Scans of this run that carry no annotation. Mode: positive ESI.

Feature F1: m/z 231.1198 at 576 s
84.957 47
84.974 8
89.982 3
94.059 55
100.990 32
123.088 10
146.110 5
153.809 9
174.143 19
184.830 55
191.937 72
199.090 100
199.165 5
213.104 29

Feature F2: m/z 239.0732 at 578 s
81.069 86
81.103 8
98.950 100
98.970 13
123.115 37
123.144 4
123.154 3
127.886 6
128.958 47
131.057 52
131.082 5
131.122 5
135.865 85
135.900 9
139.070 91
139.131 5
148.908 65
174.959 53
174.995 5
183.033 73
183.094 3
198.146 88
198.185 5
198.219 3
199.166 4
199.928 78
199.991 5
220.874 30
227.244 33
227.993 6

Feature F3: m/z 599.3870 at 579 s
128.999 10
184.170 35
185.172 9
185.196 2
216.123 15
217.126 7
227.890 3
259.937 6
298.201 54
298.252 3
298.319 4
299.200 12
302.189 12
331.150 4
367.258 11
385.269 36
398.763 2
411.284 4
418.826 13
447.891 4
459.265 10
461.781 2
499.660 3
508.310 4
535.649 8
537.704 10
560.871 9
584.299 7
596.378 2
599.389 100

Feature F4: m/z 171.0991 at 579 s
72.936 44
85.945 89
85.986 3
90.901 30
96.960 93
97.028 4
97.968 53
99.046 4
100.930 17
101.938 100
104.959 29
106.090 14
120.951 60

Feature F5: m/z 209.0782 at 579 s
88.955 19
88.983 4
96.935 49
96.955 4
105.055 16
113.040 55
120.089 69
120.138 4
122.966 73
123.013 3
123.115 27
127.953 49
128.943 100
128.991 8
138.963 36
139.004 4
149.907 84
151.862 47

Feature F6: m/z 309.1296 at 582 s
71.013 74
71.051 4
98.075 5
109.072 28
116.082 100
116.114 8
117.998 22
119.132 3
136.077 52
136.131 4
140.057 71
140.179 8
159.860 27
191.214 27
221.935 5
228.818 17
251.725 17
260.107 8
263.144 40
275.015 62
275.922 29
292.161 38
309.132 50

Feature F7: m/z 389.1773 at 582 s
80.949 14
107.878 5
116.105 13
158.042 10
169.131 13
169.170 2
202.102 3
212.769 2
217.043 1
246.870 2
279.850 1
304.941 2
306.074 8
313.242 10
315.025 4
346.019 12
346.098 1
358.082 7
384.126 6
389.176 100

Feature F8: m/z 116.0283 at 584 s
62.980 45
63.003 4
72.080 91
72.899 6
72.988 50
75.002 56
75.033 5
86.018 61
90.901 100
90.933 6

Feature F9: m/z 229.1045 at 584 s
70.005 12
74.060 59
84.961 100
85.006 5
107.921 46
114.963 22
121.029 17
138.025 63
138.058 7
154.093 9
155.892 70
155.956 4
170.040 58
172.930 10
176.827 4
178.972 3
179.989 33
185.084 51
211.179 34
229.104 56

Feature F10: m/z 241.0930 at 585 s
71.048 100
71.080 7
94.064 38
102.092 30
113.121 20
156.867 97
156.922 4
166.937 32
202.008 26
204.902 87
204.951 8
204.966 7
211.176 46

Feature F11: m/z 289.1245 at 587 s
84.082 45
89.885 5
90.973 7
102.089 15
103.094 32
121.026 41
145.045 19
146.061 52
146.114 3
146.152 3
163.888 9
168.856 43
168.898 6
202.104 72
202.167 3
206.203 7
217.854 36
220.946 16
227.133 25
245.949 50
247.094 11
250.023 16
250.208 21
250.238 3
254.230 6
289.126 100

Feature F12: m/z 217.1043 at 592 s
60.952 13
97.991 63
98.027 3
98.070 75
102.089 43
114.919 6
144.078 20
160.009 15
174.040 6
217.105 100

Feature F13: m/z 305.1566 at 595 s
76.927 8
76.956 1
84.082 5
84.959 10
84.989 1
85.067 9
85.097 1
94.065 12
94.104 1
102.091 9
118.985 6
130.031 1
130.121 2
159.089 2
171.115 4
174.155 2
179.995 2
202.103 5
235.817 1
269.939 1
305.157 100

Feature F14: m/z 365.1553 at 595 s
136.060 10
165.195 2
189.044 12
190.056 1
202.103 2
203.050 8
203.108 11
203.147 1
206.778 5
206.806 1
212.148 5
223.747 3
233.067 25
233.200 4
246.128 4
259.086 7
259.116 1
268.939 1
270.859 4
277.104 5
280.111 7
285.829 6
290.974 1
323.860 1
329.758 4
342.240 8
347.159 5
365.154 100

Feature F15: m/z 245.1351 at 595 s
60.055 64
60.089 5
62.982 49
70.064 43
84.958 44
84.990 3
86.099 55
120.952 10
173.919 38
173.953 4
173.970 3
183.211 30
192.029 61
192.076 3
197.147 14
245.138 100

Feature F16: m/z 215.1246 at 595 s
64.027 12
99.044 18
111.043 29
111.961 6
113.061 9
115.952 24
140.916 100
140.967 4
141.025 4
142.016 38
142.068 4
158.153 10
208.925 14
215.124 79

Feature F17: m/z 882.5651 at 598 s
70.064 23
72.046 2
90.974 5
151.051 5
202.106 13
222.814 7
327.198 9
411.275 8
426.425 2
444.819 6
488.870 6
581.376 14
598.478 3
625.771 8
780.531 4
788.297 3
811.381 8
826.174 6
827.112 9
828.357 3
828.765 16
829.049 7
836.235 20
837.845 9
848.450 3
848.593 3
854.664 5
855.450 7
856.361 5
858.313 3
864.662 3
876.182 14
877.512 16
879.887 3
880.075 4
882.565 100

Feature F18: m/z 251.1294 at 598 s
81.021 4
92.049 41
102.089 39
127.071 100
130.870 38
134.924 5
139.016 10
158.895 25
170.900 10
178.039 32
181.790 12
194.136 23
202.840 20
202.895 13
208.127 35
215.102 10

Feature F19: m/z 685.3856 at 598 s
76.079 15
81.007 7
202.121 48
202.167 4
223.182 73
223.253 3
374.899 7
402.213 36
487.932 10
495.871 5
526.340 15
554.705 18
563.237 70
602.956 9
621.021 5
628.090 11
630.583 100
630.689 11
642.232 19
649.835 28
668.919 35
679.868 6
685.389 53

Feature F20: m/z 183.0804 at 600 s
81.067 4
84.944 23
84.958 18
85.064 10
95.025 24
96.935 6
96.959 24
97.066 9
97.968 100
98.007 4
98.071 5
98.973 14
100.991 19
101.950 28
102.892 7
109.973 16
117.037 24
122.966 8
124.998 4
139.004 10
139.051 8
142.952 9
145.019 11
146.019 4

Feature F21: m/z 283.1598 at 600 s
62.982 80
81.963 21
138.098 31
162.074 62
162.108 9
195.097 44
208.926 100
213.059 61
213.109 4
214.040 23
215.102 78
221.087 23
275.193 7

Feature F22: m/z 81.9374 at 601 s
64.883 13
81.937 100

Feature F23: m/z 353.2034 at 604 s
69.033 45
90.978 36
107.060 53
117.035 10
123.114 49
126.052 56
126.157 30
128.069 100
136.063 96
136.095 12
136.111 7
147.042 53
157.080 13
161.063 12
188.906 61
188.945 5
205.775 23
228.161 22
238.041 29
249.298 15
250.138 38
251.135 10
257.096 25
279.870 51
285.156 25
294.804 30
295.197 73
296.198 56
309.209 8
309.380 7
321.066 9
325.164 11
333.909 6

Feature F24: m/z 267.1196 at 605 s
81.068 41
100.046 99
100.075 67
100.115 7
111.010 100
111.031 25
111.066 4
140.145 64
149.024 80
155.037 67
156.888 51
156.914 7
163.071 95
163.127 7
196.091 65
199.934 38
205.050 46
209.086 10
211.091 33
224.984 56
250.910 45
252.172 32
267.120 33

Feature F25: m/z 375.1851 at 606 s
70.065 71
70.096 4
84.959 18
126.038 11
160.985 15
184.014 23
202.104 26
232.024 12
239.908 26
263.127 21
272.122 100
273.126 14
281.204 5
284.112 9
285.034 20
285.329 4
285.740 3
292.128 5
335.828 16
338.092 17

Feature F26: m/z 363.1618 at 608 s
84.959 40
86.095 97
90.976 51
123.114 100
136.061 69
137.028 10
145.050 40
152.054 68
155.067 72
155.101 9
165.110 85
165.138 14
167.063 10
171.105 15
189.045 10
193.015 57
202.105 79
202.142 9
205.859 14
216.865 17
233.068 63
246.839 29
246.879 20
248.145 16
248.885 13
273.842 38
277.093 40
284.173 9
284.685 36
285.802 43
299.251 8
301.810 29
305.153 27
321.117 24
322.124 53
361.004 14

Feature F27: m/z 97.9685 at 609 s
70.994 100
80.587 8

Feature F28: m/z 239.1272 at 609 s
84.958 34
85.082 10
105.033 51
105.062 5
123.040 22
136.966 100
137.020 3
145.048 53
145.097 4
156.865 25
156.925 5
165.038 17
173.063 7
181.016 52
181.057 8
196.916 28
210.095 54
221.113 97
221.156 5
239.123 50

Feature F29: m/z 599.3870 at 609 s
99.125 13
145.009 6
259.111 46
268.221 5
309.968 10
326.192 12
326.895 5
375.021 13
406.085 13
417.506 9
477.167 10
506.650 6
509.150 10
510.695 22
510.727 29
537.746 24
541.348 22
553.409 5
553.893 24
573.187 3
585.376 4
597.236 4
599.386 100

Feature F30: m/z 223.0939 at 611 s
87.041 11
93.972 53
97.942 19
111.004 54
111.043 4
125.051 44
137.965 100
139.127 21
142.933 21
142.953 5
147.114 24
156.887 21
179.064 12
180.019 4
188.162 18
202.107 19
204.022 19
220.044 10

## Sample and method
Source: Homo sapiens
MS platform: 6540 Q-TOF LC/MS
Run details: treatment: IL-12/IL-18 plus anti-CD3/CD28; material: MAIT cells (CD161+ TCR Va7.2+), intracellular extract; time: 16 h
Title: Metabolomics Workbench ST001653 - GNPS Mucosal-Associated-Invariant-T (MAIT) cells stimulated with IL-12/IL-12, anti-CD3/CD28 or both for 16 hours
Repository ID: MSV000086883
